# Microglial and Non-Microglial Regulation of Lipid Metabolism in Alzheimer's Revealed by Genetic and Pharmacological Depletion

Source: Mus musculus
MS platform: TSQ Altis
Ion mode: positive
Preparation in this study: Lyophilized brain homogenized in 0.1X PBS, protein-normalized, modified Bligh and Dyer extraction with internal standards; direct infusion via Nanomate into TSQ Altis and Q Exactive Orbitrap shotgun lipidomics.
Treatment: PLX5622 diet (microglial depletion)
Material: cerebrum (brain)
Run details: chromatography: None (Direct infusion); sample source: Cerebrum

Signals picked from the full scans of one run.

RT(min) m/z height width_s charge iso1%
9.59 499.1 1.7e5 16 - -
9.59 665.6 1.7e5 7 - -
9.59 473.1 1.7e5 8 - -
9.61 921.5 2.8e5 176 - -
9.61 662.6 2.7e5 175 - -
9.61 580.4 2.5e5 26 - -
9.61 937.8 2.5e5 20 - -
9.61 395.1 2.5e5 60 - -
9.61 569.3 2.4e5 23 - -
9.61 635.2 2.2e5 17 - -
9.63 865.9 2.7e5 8 - -
9.63 981.8 2.6e5 7 - -
9.63 657.6 2.6e5 187 - -
9.63 907.5 2.6e5 12 - -
9.63 998.3 2.5e5 34 - -
9.63 997.1 2.3e5 14 - -
9.63 475.2 2.0e5 25 - -
9.63 636.6 1.8e5 14 - -
9.63 544.0 1.6e5 9 - -
9.65 923.0 2.2e5 16 - -
9.65 492.3 2.1e5 29 - -
9.65 924.3 1.9e5 17 - -
9.65 454.2 1.9e5 10 - -
9.65 620.1 1.7e5 12 - -
9.67 719.9 2.7e5 9 - -
9.67 959.0 2.7e5 14 - -
9.67 957.5 2.6e5 26 - -
9.67 553.1 2.4e5 16 - -
9.67 686.2 2.4e5 18 - -
9.67 911.0 2.3e5 12 - -
9.67 427.2 2.3e5 60 - -
9.67 703.2 2.2e5 7 - -
9.67 588.5 2.0e5 10 - -
9.67 609.8 1.9e5 18 - -
9.67 360.2 1.8e5 22 - -
9.70 648.5 2.7e5 186 - -
9.70 687.0 2.6e5 26 - -
9.70 970.8 2.5e5 8 - -
9.70 622.4 2.3e5 14 - -
9.70 888.1 2.2e5 9 - -
9.70 559.4 2.0e5 31 - -
9.70 931.3 1.9e5 8 - -
9.72 659.7 2.6e5 18 - -
9.72 678.6 2.3e5 10 - -
9.72 520.3 2.0e5 46 - -
9.72 555.1 1.8e5 18 - -
9.74 966.6 2.8e5 14 - -
9.74 487.2 2.6e5 34 - -
9.74 928.8 2.5e5 7 - -
9.74 583.3 2.2e5 14 - -
9.74 486.3 2.1e5 59 - -
9.74 690.0 2.1e5 9 - -
9.74 636.0 1.9e5 13 - -
9.76 537.9 2.6e5 16 - -
9.76 925.2 2.5e5 21 - -
9.76 396.2 2.2e5 60 - -
9.76 398.2 2.0e5 60 - -
9.76 554.4 1.9e5 10 - -
9.78 909.3 2.8e5 160 - -
9.78 905.4 2.6e5 172 - -
9.78 985.3 2.4e5 26 - -
9.78 481.1 2.3e5 59 - -
9.78 585.3 1.8e5 18 - -
9.78 406.3 1.4e5 13 - -
9.80 893.5 2.8e5 13 - -
9.80 911.6 2.7e5 13 - -
9.80 643.3 2.5e5 161 - -
9.80 371.1 2.3e5 60 - -
9.80 376.2 2.2e5 57 - -
9.80 923.8 2.2e5 9 - -
9.80 641.5 1.7e5 12 - -
9.83 413.2 2.5e5 60 - -
9.83 987.9 2.5e5 10 - -
9.83 963.1 2.2e5 10 - -
9.83 975.0 2.2e5 8 - -
9.83 663.9 2.0e5 16 - -
9.83 497.2 1.8e5 13 - -
9.85 581.4 1.9e5 23 - -
9.87 968.7 2.6e5 167 - -
9.87 977.5 2.6e5 178 - -
9.87 662.9 2.2e5 10 - -
9.87 672.1 2.1e5 25 - -
9.87 607.2 2.1e5 177 - -
9.87 628.5 2.0e5 158 - -
9.87 591.2 1.8e5 7 - -
9.89 596.4 2.7e5 142 - -
9.89 996.0 2.5e5 23 - -
9.89 559.4 2.5e5 7 - -
9.89 615.0 2.4e5 10 - -
9.89 400.3 1.7e5 9 - -
9.89 462.3 1.6e5 13 - -
9.91 997.9 2.7e5 13 - -
9.91 988.3 2.6e5 7 - -
9.91 931.7 2.6e5 159 - -
9.91 983.7 2.6e5 182 - -
9.91 660.9 2.6e5 10 - -
9.91 571.4 2.5e5 206 - -
9.91 958.5 2.5e5 145 - -
9.91 665.3 2.0e5 141 - -
9.91 562.2 1.7e5 164 - -
